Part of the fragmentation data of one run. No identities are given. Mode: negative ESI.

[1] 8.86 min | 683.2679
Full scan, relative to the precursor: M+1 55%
mz 114.055 intensity 4, mz 119.034 intensity 6, mz 150.058 intensity 7, mz 219.110 intensity 6, mz 261.127 intensity 97, mz 262.130 intensity 6, mz 343.151 intensity 8, mz 412.173 intensity 4, mz 412.187 intensity 7, mz 430.195 intensity 6, mz 490.174 intensity 4, mz 605.287 intensity 100, mz 606.293 intensity 6, mz 639.270 intensity 6

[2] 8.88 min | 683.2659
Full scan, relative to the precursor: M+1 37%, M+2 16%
mz 119.033 intensity 6, mz 150.061 intensity 7, mz 219.106 intensity 5, mz 243.114 intensity 4, mz 261.134 intensity 90, mz 343.154 intensity 5, mz 370.174 intensity 5, mz 394.185 intensity 5, mz 412.193 intensity 10, mz 605.291 intensity 100, mz 606.284 intensity 5, mz 606.315 intensity 5, mz 639.285 intensity 5, mz 683.268 intensity 18

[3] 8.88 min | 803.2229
mz 261.123 intensity 51, mz 261.139 intensity 85, mz 270.010 intensity 34, mz 381.075 intensity 34, mz 381.086 intensity 34, mz 490.156 intensity 34, mz 521.942 intensity 34, mz 605.284 intensity 100, mz 605.322 intensity 34, mz 610.144 intensity 34, mz 683.282 intensity 68, mz 704.979 intensity 51, mz 725.239 intensity 34, mz 785.180 intensity 34

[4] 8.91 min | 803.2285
mz 178.972 intensity 4, mz 261.123 intensity 4, mz 270.016 intensity 13, mz 348.002 intensity 4, mz 381.072 intensity 4, mz 381.094 intensity 7, mz 490.171 intensity 4, mz 521.954 intensity 9, mz 605.291 intensity 24, mz 610.123 intensity 9, mz 683.271 intensity 16, mz 725.258 intensity 15, mz 785.211 intensity 9, mz 803.221 intensity 100

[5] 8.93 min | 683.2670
mz 114.056 intensity 4, mz 119.034 intensity 6, mz 150.056 intensity 8, mz 219.108 intensity 5, mz 261.129 intensity 100, mz 262.129 intensity 3, mz 343.154 intensity 7, mz 412.187 intensity 9, mz 430.198 intensity 6, mz 605.283 intensity 72, mz 606.286 intensity 8, mz 639.266 intensity 5, mz 683.263 intensity 13

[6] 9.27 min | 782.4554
mz 96.967 intensity 2, mz 154.058 intensity 2, mz 262.137 intensity 2, mz 398.829 intensity 2, mz 401.345 intensity 2, mz 454.231 intensity 2, mz 605.267 intensity 3, mz 606.276 intensity 6, mz 684.215 intensity 3, mz 684.270 intensity 9, mz 685.263 intensity 5, mz 728.664 intensity 3, mz 764.765 intensity 3, mz 782.454 intensity 100

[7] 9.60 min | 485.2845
mz 78.961 intensity 100, mz 179.055 intensity 100, mz 221.074 intensity 100, mz 260.873 intensity 100, mz 302.891 intensity 100, mz 308.065 intensity 100, mz 324.874 intensity 100, mz 424.965 intensity 100, mz 442.138 intensity 100, mz 455.279 intensity 100, mz 467.254 intensity 100

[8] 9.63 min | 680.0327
mz 59.015 intensity 12, mz 555.997 intensity 100

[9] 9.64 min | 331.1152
mz 57.976 intensity 45, mz 59.011 intensity 14, mz 74.027 intensity 14, mz 78.920 intensity 34, mz 78.960 intensity 100, mz 96.972 intensity 57, mz 128.037 intensity 18, mz 154.060 intensity 62, mz 155.047 intensity 14, mz 166.981 intensity 18, mz 246.893 intensity 23, mz 258.916 intensity 68, mz 276.871 intensity 97, mz 294.879 intensity 27

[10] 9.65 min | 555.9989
mz 78.957 intensity 1, mz 247.941 intensity 1, mz 331.951 intensity 1, mz 373.974 intensity 1, mz 384.804 intensity 1, mz 393.970 intensity 9, mz 393.996 intensity 2, mz 455.984 intensity 1, mz 475.987 intensity 7, mz 493.974 intensity 1, mz 515.985 intensity 2, mz 535.990 intensity 9, mz 554.239 intensity 1, mz 555.994 intensity 100

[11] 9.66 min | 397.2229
mz 59.017 intensity 18, mz 78.957 intensity 18, mz 96.963 intensity 18, mz 96.972 intensity 6, mz 134.046 intensity 6, mz 232.935 intensity 6, mz 258.878 intensity 6, mz 300.860 intensity 6, mz 318.859 intensity 12, mz 338.077 intensity 6, mz 342.826 intensity 6, mz 378.846 intensity 6, mz 397.221 intensity 100

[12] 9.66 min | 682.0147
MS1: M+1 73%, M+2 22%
mz 59.012 intensity 4, mz 60.994 intensity 34, mz 61.019 intensity 4, mz 61.989 intensity 15, mz 96.968 intensity 4, mz 141.014 intensity 4, mz 300.857 intensity 4, mz 444.802 intensity 4, mz 493.981 intensity 62, mz 540.011 intensity 8, mz 556.004 intensity 100, mz 556.991 intensity 8, mz 557.997 intensity 12, mz 638.024 intensity 8

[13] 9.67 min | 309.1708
mz 59.010 intensity 18, mz 61.988 intensity 18, mz 78.961 intensity 36, mz 96.959 intensity 36, mz 96.971 intensity 18, mz 125.019 intensity 18, mz 128.033 intensity 18, mz 136.051 intensity 18, mz 137.034 intensity 18, mz 154.059 intensity 36, mz 210.998 intensity 36, mz 211.010 intensity 18, mz 220.915 intensity 18, mz 309.174 intensity 100

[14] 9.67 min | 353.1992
mz 59.018 intensity 67, mz 74.026 intensity 33, mz 96.960 intensity 100, mz 112.041 intensity 33, mz 143.048 intensity 100, mz 154.062 intensity 33, mz 155.044 intensity 33, mz 163.042 intensity 33, mz 175.019 intensity 33, mz 177.038 intensity 67, mz 180.068 intensity 100, mz 188.937 intensity 100, mz 188.968 intensity 67, mz 309.171 intensity 67

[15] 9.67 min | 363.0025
mz 59.013 intensity 25, mz 78.962 intensity 100, mz 96.963 intensity 25, mz 112.036 intensity 25, mz 156.008 intensity 25, mz 177.032 intensity 25, mz 198.949 intensity 25, mz 211.004 intensity 25, mz 224.912 intensity 25, mz 242.884 intensity 25, mz 243.040 intensity 100, mz 280.883 intensity 50, mz 280.902 intensity 25, mz 353.198 intensity 50

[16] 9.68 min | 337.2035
mz 42.998 intensity 12, mz 59.014 intensity 18, mz 78.961 intensity 18, mz 96.970 intensity 30, mz 111.004 intensity 18, mz 155.002 intensity 12, mz 181.039 intensity 12, mz 198.921 intensity 18, mz 258.909 intensity 18, mz 274.878 intensity 54, mz 275.885 intensity 18, mz 300.857 intensity 18, mz 318.884 intensity 36, mz 337.206 intensity 100

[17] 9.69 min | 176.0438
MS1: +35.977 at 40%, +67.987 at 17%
mz 78.961 intensity 100, mz 137.942 intensity 20, mz 139.943 intensity 40

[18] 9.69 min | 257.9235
mz 42.005 intensity 100, mz 61.981 intensity 50, mz 61.991 intensity 100, mz 154.947 intensity 50, mz 176.037 intensity 50, mz 196.901 intensity 50, mz 239.909 intensity 100, mz 240.024 intensity 50, mz 257.927 intensity 100

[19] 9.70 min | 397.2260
mz 42.001 intensity 10, mz 43.003 intensity 10, mz 59.013 intensity 30, mz 78.952 intensity 10, mz 96.970 intensity 10, mz 134.046 intensity 20, mz 141.014 intensity 10, mz 154.064 intensity 10, mz 156.060 intensity 10, mz 258.857 intensity 10, mz 258.878 intensity 20, mz 276.861 intensity 10, mz 300.859 intensity 20, mz 397.226 intensity 100

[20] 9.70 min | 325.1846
mz 59.009 intensity 11, mz 78.963 intensity 34, mz 154.060 intensity 11, mz 156.013 intensity 11, mz 180.931 intensity 11, mz 183.001 intensity 11, mz 262.879 intensity 11, mz 325.181 intensity 100

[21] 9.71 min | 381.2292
mz 43.000 intensity 10, mz 59.012 intensity 10, mz 78.960 intensity 10, mz 79.954 intensity 10, mz 82.952 intensity 10, mz 96.956 intensity 20, mz 173.963 intensity 10, mz 200.954 intensity 10, mz 226.152 intensity 10, mz 238.952 intensity 10, mz 280.898 intensity 20, mz 319.884 intensity 20, mz 339.191 intensity 20, mz 381.229 intensity 100

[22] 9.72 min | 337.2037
mz 43.000 intensity 15, mz 59.014 intensity 23, mz 78.958 intensity 31, mz 96.961 intensity 31, mz 96.974 intensity 15, mz 111.011 intensity 15, mz 154.062 intensity 15, mz 172.952 intensity 15, mz 198.953 intensity 15, mz 255.226 intensity 15, mz 258.923 intensity 15, mz 274.873 intensity 38, mz 318.882 intensity 31, mz 337.206 intensity 100

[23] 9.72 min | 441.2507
mz 61.988 intensity 7, mz 78.957 intensity 7, mz 141.015 intensity 7, mz 258.900 intensity 7, mz 265.155 intensity 7, mz 280.883 intensity 7, mz 280.907 intensity 7, mz 337.191 intensity 7, mz 340.857 intensity 7, mz 341.870 intensity 7, mz 344.822 intensity 7, mz 359.871 intensity 7, mz 361.814 intensity 7, mz 441.244 intensity 100

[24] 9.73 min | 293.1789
mz 76.968 intensity 4, mz 78.960 intensity 13, mz 79.955 intensity 4, mz 96.963 intensity 100, mz 111.005 intensity 4, mz 118.054 intensity 4, mz 119.058 intensity 8, mz 131.085 intensity 17, mz 214.906 intensity 8, mz 220.143 intensity 8, mz 221.145 intensity 8, mz 221.153 intensity 8, mz 232.920 intensity 13, mz 274.880 intensity 13

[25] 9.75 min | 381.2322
mz 42.999 intensity 18, mz 59.014 intensity 37, mz 59.020 intensity 18, mz 78.951 intensity 18, mz 78.962 intensity 37, mz 96.960 intensity 37, mz 280.907 intensity 55, mz 281.897 intensity 18, mz 281.918 intensity 18, mz 300.862 intensity 18, mz 302.842 intensity 18, mz 303.884 intensity 37, mz 318.889 intensity 74, mz 381.229 intensity 100

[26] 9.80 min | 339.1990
mz 59.017 intensity 21, mz 61.989 intensity 38, mz 78.960 intensity 16, mz 98.953 intensity 5, mz 176.041 intensity 5, mz 178.920 intensity 5, mz 183.010 intensity 10, mz 256.901 intensity 5, mz 257.918 intensity 5, mz 260.930 intensity 10, mz 276.859 intensity 5, mz 276.885 intensity 5, mz 277.866 intensity 5, mz 339.196 intensity 100

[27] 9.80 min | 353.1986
mz 42.998 intensity 8, mz 59.011 intensity 24, mz 78.951 intensity 8, mz 78.958 intensity 16, mz 96.960 intensity 40, mz 143.042 intensity 8, mz 177.030 intensity 8, mz 188.935 intensity 32, mz 188.945 intensity 16, mz 339.173 intensity 8, mz 339.204 intensity 32, mz 353.204 intensity 100

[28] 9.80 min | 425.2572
mz 61.989 intensity 6, mz 78.957 intensity 13, mz 96.959 intensity 6, mz 96.971 intensity 6, mz 128.038 intensity 13, mz 134.046 intensity 13, mz 138.056 intensity 6, mz 143.043 intensity 6, mz 158.920 intensity 13, mz 179.044 intensity 6, mz 188.945 intensity 6, mz 328.048 intensity 13, mz 344.887 intensity 13, mz 425.255 intensity 100

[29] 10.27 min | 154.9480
mz 59.013 intensity 100, mz 76.970 intensity 10, mz 136.940 intensity 4

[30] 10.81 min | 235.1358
mz 61.987 intensity 37, mz 76.972 intensity 37, mz 79.957 intensity 37, mz 109.074 intensity 23, mz 116.930 intensity 23, mz 121.028 intensity 37, mz 122.980 intensity 23, mz 136.055 intensity 37, mz 149.013 intensity 23, mz 198.903 intensity 77, mz 207.135 intensity 100, mz 216.917 intensity 87, mz 220.136 intensity 47, mz 220.153 intensity 47

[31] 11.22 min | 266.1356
mz 59.014 intensity 6, mz 61.991 intensity 23, mz 79.957 intensity 4, mz 92.927 intensity 4, mz 95.974 intensity 6, mz 96.960 intensity 100, mz 97.959 intensity 8, mz 121.025 intensity 4, mz 164.079 intensity 4, mz 193.073 intensity 4, mz 193.087 intensity 4, mz 194.066 intensity 4, mz 209.057 intensity 6, mz 209.065 intensity 14

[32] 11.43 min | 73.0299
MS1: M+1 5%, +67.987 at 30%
mz 41.997 intensity 36, mz 55.017 intensity 36, mz 58.005 intensity 36, mz 73.033 intensity 100

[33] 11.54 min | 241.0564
mz 42.000 intensity 15, mz 59.014 intensity 19, mz 61.990 intensity 10, mz 74.994 intensity 25, mz 75.006 intensity 10, mz 78.962 intensity 10, mz 91.024 intensity 10, mz 93.036 intensity 10, mz 116.927 intensity 15, mz 121.023 intensity 10, mz 136.019 intensity 19, mz 157.122 intensity 100, mz 178.890 intensity 15, mz 225.023 intensity 79

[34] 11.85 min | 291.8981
mz 59.013 intensity 5, mz 61.987 intensity 100, mz 79.959 intensity 8, mz 121.939 intensity 13, mz 146.967 intensity 27, mz 207.002 intensity 5

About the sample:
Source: Homo sapiens
Mass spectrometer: ABI Sciex 6600 TripleTOF
Preparation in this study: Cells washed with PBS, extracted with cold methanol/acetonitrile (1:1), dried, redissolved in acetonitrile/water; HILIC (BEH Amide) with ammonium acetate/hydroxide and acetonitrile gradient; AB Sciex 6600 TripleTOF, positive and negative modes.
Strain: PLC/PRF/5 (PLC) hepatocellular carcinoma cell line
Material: Cultured cells
Genotype: wild type
Sample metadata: chromatography: HILIC; ACQUITY UPLC BEH Amide (100 x 2.1mm,1.7um)
Study: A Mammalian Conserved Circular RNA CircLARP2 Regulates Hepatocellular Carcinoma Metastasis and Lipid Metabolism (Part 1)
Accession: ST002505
